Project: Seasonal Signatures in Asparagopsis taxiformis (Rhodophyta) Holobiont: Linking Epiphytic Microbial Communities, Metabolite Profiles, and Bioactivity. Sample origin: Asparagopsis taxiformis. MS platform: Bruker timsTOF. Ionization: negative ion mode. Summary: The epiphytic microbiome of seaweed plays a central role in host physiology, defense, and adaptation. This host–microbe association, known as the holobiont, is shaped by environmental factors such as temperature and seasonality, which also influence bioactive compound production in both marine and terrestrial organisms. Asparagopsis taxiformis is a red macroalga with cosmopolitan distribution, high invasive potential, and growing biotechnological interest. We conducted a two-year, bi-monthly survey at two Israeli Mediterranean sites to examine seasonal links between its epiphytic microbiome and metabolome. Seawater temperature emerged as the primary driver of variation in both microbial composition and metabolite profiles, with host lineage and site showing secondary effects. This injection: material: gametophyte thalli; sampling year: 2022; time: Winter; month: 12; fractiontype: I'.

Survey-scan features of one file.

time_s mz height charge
477 823.5367 2.9e3 -
479 479.3740 2.0e3 -
479 845.5193 1.4e3 -
485 419.1518 2.0e3 -
486 824.5402 1.5e3 -
488 797.4612 2.0e3 -
488 859.5126 1.3e3 -
489 903.5138 1.4e3 -
491 327.2910 2.9e3 -
493 869.5421 1.7e3 -
495 236.1053 1.3e3 -
501 469.2383 1.5e3 -
501 221.0673 1.2e3 -
504 443.1418 2.2e3 -
507 489.2692 1.7e3 -
508 174.8412 1.3e3 -
509 272.2317 2.4e3 -
509 134.9732 1.5e3 -
510 872.4909 1.4e3 -
513 343.2679 2.3e3 -
515 397.3326 2.6e3 -
517 341.3060 1.6e3 -
517 327.2912 1.2e3 -
518 365.2188 1.3e3 -
519 773.5231 1.3e3 -
519 819.5278 1.2e3 -
520 650.5367 1.5e3 -
522 834.5451 2.1e3 -
523 769.5109 2.2e3 -
523 759.4848 1.1e3 -
524 723.5055 2.2e3 -
526 221.0673 1.7e3 -
528 170.8451 1.4e3 -
530 174.8412 1.6e3 -
530 127.0015 1.6e3 -
531 172.9582 1.6e3 -
533 489.1907 2.2e3 -
533 937.4192 1.6e3 -
533 935.4175 1.6e3 -
534 297.2442 2.0e3 -
534 470.2611 1.6e3 -
535 154.9475 1.7e3 -
535 869.5392 1.5e3 -
536 857.4999 2.0e3 -
537 564.4026 1.3e3 -
539 337.2369 2.8e3 -
540 896.5428 2.0e3 -
541 425.3638 1.8e3 -
541 905.4782 1.3e3 -
543 367.1631 1.4e3 -
544 410.2668 2.2e3 -
544 411.1697 1.7e3 -
546 283.2643 2.1e3 -
546 447.2388 1.8e3 -
547 487.1924 2.0e3 -
547 868.5010 1.4e3 -
549 904.4754 2.2e3 -
549 692.2912 1.5e3 -
549 419.1517 1.5e3 -
549 536.2952 1.4e3 -
549 236.1056 1.3e3 -
550 681.3218 2.8e3 -
550 441.2629 2.0e3 -
550 405.0373 1.8e3 -
550 343.2686 1.5e3 -
552 517.2917 2.6e3 -
552 881.5428 1.3e3 -
553 391.0213 1.9e3 -
553 842.6085 1.2e3 -
555 641.3068 1.8e3 -
557 556.3011 2.3e3 -
557 678.2779 2.2e3 -
557 456.2712 2.1e3 -
557 795.4821 2.0e3 -
557 305.0039 2.0e3 -
558 588.3419 1.9e3 -
558 679.2774 1.6e3 -
558 332.2966 1.6e3 -
558 345.0162 1.3e3 -
560 841.6049 2.2e3 -
560 682.3330 2.2e3 -
560 785.5416 2.2e3 -
560 997.6104 1.7e3 -
560 784.5295 1.6e3 -
562 299.0444 1.5e3 -
562 406.2889 1.3e3 -
563 665.4404 2.9e3 -
563 136.8920 1.6e3 -
565 680.5506 1.1e3 -
568 599.5449 2.7e3 -
568 851.5530 1.9e3 -
568 651.4479 1.6e3 -
568 236.1060 1.5e3 -
570 865.5677 2.3e3 1
570 481.3027 1.7e3 -
575 603.4309 2.2e3 -
575 297.2797 1.5e3 -
575 488.2575 1.5e3 -
575 725.5761 1.4e3 -
576 652.2870 2.5e3 -
576 638.2728 2.3e3 -
576 867.4682 1.6e3 -
576 650.5378 1.2e3 -
580 328.2864 2.8e3 -
580 717.4731 2.6e3 -
580 927.3447 2.1e3 -
580 591.4640 1.5e3 -
580 734.3104 1.3e3 -
582 785.5388 2.6e3 -
582 605.4796 1.5e3 -
584 625.5608 2.5e3 -
585 869.5428 1.5e3 -
587 851.5541 1.5e3 -
589 118.9184 2.3e3 -
589 481.3029 2.0e3 -
589 511.2608 1.3e3 -
591 435.2972 1.6e3 -
591 929.3573 1.4e3 -
591 802.5780 1.4e3 -
593 923.5960 2.5e3 -
593 880.4682 2.3e3 -
593 909.5797 2.2e3 -
593 879.4749 1.7e3 -
594 456.2709 1.7e3 -
594 883.5606 1.4e3 -
596 560.2789 2.3e3 -
596 620.2972 1.5e3 -
600 985.6108 2.0e3 -
601 999.6256 2.1e3 1
603 720.3210 1.6e3 -
603 556.2699 1.1e3 -
605 902.5140 1.4e3 -
609 807.5300 2.5e3 -
609 465.3079 2.4e3 -
609 435.2982 1.2e3 -
611 938.3982 2.8e3 1
611 936.3985 2.1e3 -
611 900.4215 1.7e3 -
611 833.5443 1.5e3 -
611 439.3797 1.2e3 -
613 902.4199 1.8e3 -
613 630.4959 1.6e3 -
614 734.3094 2.3e3 -
614 673.2959 2.2e3 -
616 406.2884 1.9e3 -
616 367.2630 1.3e3 -
618 771.5206 2.4e3 -
620 883.5580 1.2e3 -
622 843.4969 1.2e3 -
624 913.5087 2.6e3 -
624 733.5071 2.5e3 -
624 697.6543 2.3e3 -
624 264.8197 1.7e3 -
624 505.3333 1.4e3 -
624 749.5221 1.3e3 -
624 343.2686 1.2e3 -
627 556.3034 2.1e3 -
627 236.1060 1.4e3 -
629 779.4955 2.9e3 -
629 785.4986 2.7e3 1
629 623.4902 2.1e3 -
629 830.5112 2.1e3 -
629 925.5662 2.1e3 -
629 262.8216 1.3e3 -
629 609.4745 1.3e3 -
631 931.4582 2.2e3 -
631 720.3209 2.1e3 -
631 861.5285 2.1e3 -
631 378.2961 1.1e3 -
632 927.4698 2.7e3 -
632 100.9337 2.4e3 -
632 550.3862 2.1e3 -
636 951.5828 2.7e3 1
636 662.3285 2.1e3 -
636 914.5073 1.9e3 -
636 171.1030 1.5e3 -
636 228.8332 1.3e3 -
638 606.4866 2.3e3 -
638 665.4903 2.0e3 -
638 616.5169 2.0e3 -
638 172.9107 1.9e3 -
638 710.2659 1.8e3 -
638 883.5578 1.2e3 -
638 299.2598 1.1e3 -
640 510.2636 2.5e3 -
640 841.6042 2.0e3 -
640 609.5946 1.3e3 -
640 556.2695 1.2e3 -
642 743.5313 2.6e3 -
642 287.2232 1.8e3 -
642 880.5116 1.6e3 -
642 487.2688 1.4e3 -
644 829.6035 2.7e3 1
644 299.0452 2.5e3 -
644 827.5890 2.5e3 1
644 750.3052 2.2e3 -
644 144.9649 2.1e3 -
644 805.5176 1.9e3 -
644 841.5693 1.9e3 -
644 540.3295 1.1e3 -
645 691.2881 2.5e3 -
645 141.0172 2.3e3 -
645 154.9473 1.9e3 -
645 622.5057 1.9e3 -
645 891.4650 1.6e3 -
645 607.4567 1.5e3 -
645 615.3626 1.5e3 -
645 325.1854 1.4e3 -
645 807.5257 1.4e3 -
645 925.5094 1.4e3 -
645 855.5815 1.2e3 -
647 633.2880 2.1e3 -
647 843.6198 2.0e3 -
647 353.3430 1.6e3 -
649 124.9916 2.9e3 -
649 659.4905 2.8e3 -
649 117.9288 2.6e3 -
649 363.1853 2.1e3 -
649 713.4290 1.6e3 -
649 851.5523 1.2e3 -
651 614.5370 2.4e3 -
651 467.2327 2.2e3 -
651 673.5056 2.2e3 -
651 879.5020 1.8e3 -
651 645.5142 1.6e3 -
651 915.4813 1.4e3 -
651 819.5722 1.1e3 -
653 845.6358 2.4e3 -
653 877.5041 2.1e3 -
653 831.5841 1.7e3 -
653 923.5066 1.5e3 -
655 778.4861 2.2e3 -
655 737.4434 2.1e3 -
655 735.4404 1.9e3 -
655 888.4976 1.8e3 -
655 773.6340 1.7e3 -
655 221.1551 1.7e3 -
655 720.4931 1.6e3 -
655 816.5924 1.5e3 -
655 199.1707 1.5e3 -
657 515.2820 2.8e3 -
657 443.1423 2.7e3 -
657 740.2181 2.5e3 -
657 357.3200 2.5e3 -
657 121.0297 2.4e3 -
657 993.4812 2.4e3 -
657 760.6208 2.3e3 -
657 705.1382 2.2e3 3
657 284.2635 2.1e3 -
657 869.5417 2.1e3 -
657 647.3071 2.1e3 -
657 756.6373 2.0e3 -
657 636.5944 2.0e3 -
657 719.1378 2.0e3 -
657 719.7127 1.9e3 -
657 724.5026 1.9e3 -
657 705.7051 1.8e3 -
657 672.5712 1.8e3 -
657 718.8629 1.7e3 3
657 631.2898 1.7e3 -
657 618.2831 1.7e3 -
657 705.0748 1.7e3 -
659 621.4801 2.8e3 -
659 485.2722 2.8e3 -
659 738.2207 2.7e3 -
659 553.3123 2.6e3 -
659 755.5293 2.5e3 1
659 731.4373 2.5e3 1
659 585.3606 2.5e3 -
659 719.6081 2.4e3 -
659 657.3351 2.4e3 1
659 765.5575 2.3e3 1
659 174.0777 2.2e3 -
659 718.7617 2.2e3 -
659 719.0209 2.2e3 -
659 719.0737 2.2e3 -
659 719.6822 2.1e3 3
659 705.5079 2.1e3 -
659 717.5737 2.1e3 -
659 718.9939 2.0e3 -
659 718.8327 2.0e3 3
659 129.0559 2.0e3 -
659 719.7580 2.0e3 -
659 705.1101 1.9e3 -
659 846.6396 1.9e3 -
659 311.1180 1.9e3 -
659 719.7804 1.9e3 -
659 704.9756 1.9e3 2
659 704.6970 1.9e3 -
659 705.6810 1.9e3 -
659 719.9522 1.8e3 -
659 455.2719 1.8e3 -
659 719.8532 1.8e3 -
659 669.6048 1.7e3 -
659 860.4622 1.7e3 -
659 755.4270 1.7e3 -
659 365.2189 1.5e3 -
659 569.2835 1.5e3 -
659 421.1493 1.5e3 -
659 870.4917 1.5e3 -
659 511.2609 1.4e3 -
660 555.2678 2.8e3 -
660 501.4168 2.6e3 -
660 612.5219 2.5e3 -
660 103.0039 2.3e3 -
660 718.8988 2.1e3 -
660 705.7772 1.8e3 -
660 704.9356 1.8e3 -
660 704.8132 1.7e3 -
660 237.0991 1.6e3 -
660 705.7464 1.6e3 -
662 288.7791 2.8e3 -
662 732.3314 2.3e3 -
662 839.5363 2.3e3 -
662 669.4113 2.2e3 -
662 746.3477 1.8e3 -
662 526.3133 1.7e3 -
662 871.5258 1.6e3 -
664 383.1754 2.6e3 -
664 411.1701 2.4e3 -
664 196.9108 2.3e3 -
664 591.4311 1.5e3 -
666 578.4801 2.0e3 -
666 682.5996 1.9e3 -
668 614.3589 2.6e3 1
668 536.3829 1.8e3 -
668 747.5436 1.4e3 -
669 973.3875 2.8e3 -
669 758.4008 2.6e3 -
669 762.5033 1.8e3 -
669 763.4981 1.4e3 -
670 975.3862 2.3e3 -
670 782.4426 1.8e3 -
670 736.5294 1.7e3 -
670 609.5584 1.5e3 -
672 343.0211 2.8e3 -
672 352.2065 1.4e3 -
674 254.9865 1.4e3 -
675 302.9884 2.3e3 -
675 797.5454 1.4e3 -
677 654.6054 2.0e3 -
677 700.6106 1.8e3 -
677 269.2500 1.2e3 -
677 809.5410 1.1e3 -
678 807.5391 1.5e3 -
678 595.4959 1.4e3 -
680 678.3615 2.2e3 -
683 405.0378 2.0e3 -
684 391.0222 2.6e3 -
684 556.3043 2.2e3 -
684 680.3200 1.7e3 -
684 421.1503 1.1e3 -
685 703.3005 1.6e3 -
685 666.3033 1.5e3 -
687 379.3589 1.6e3 -
688 692.5813 1.3e3 -
689 741.6445 1.1e3 -
692 720.2963 2.3e3 -
693 740.6418 2.1e3 -
694 937.5907 1.9e3 -
694 973.5657 1.7e3 -
696 174.9541 1.7e3 -
699 316.8901 2.7e3 -
699 287.2234 1.9e3 -
699 156.9435 1.6e3 -
700 234.9208 1.6e3 -
700 290.9036 1.4e3 -
701 298.8794 2.3e3 -
701 100.9680 2.3e3 -
701 320.8817 2.1e3 -
701 165.0196 1.4e3 -
703 180.9411 2.9e3 -
703 184.8639 2.3e3 -
703 382.8406 1.6e3 -
703 973.3865 1.6e3 -
703 811.5587 1.3e3 -
704 314.8938 2.0e3 -
704 525.2117 1.6e3 -
705 158.9388 1.8e3 -
707 276.8751 2.1e3 -
707 136.8916 1.2e3 -
709 180.9266 2.1e3 -
709 156.9549 1.4e3 -
709 119.9472 1.3e3 -
710 134.9732 2.3e3 -
710 808.5333 1.9e3 -
711 762.5462 1.6e3 -
711 760.5459 1.5e3 -
713 248.8953 1.8e3 -
714 354.8596 2.0e3 -
714 288.8881 1.6e3 -
716 116.9725 1.6e3 -
718 458.8288 2.5e3 -
718 120.9486 1.9e3 -
719 498.8210 1.6e3 -
719 188.9056 1.2e3 -
722 240.8708 1.4e3 -
724 381.8737 2.3e3 -
724 662.7686 1.4e3 -
724 588.7982 1.3e3 -
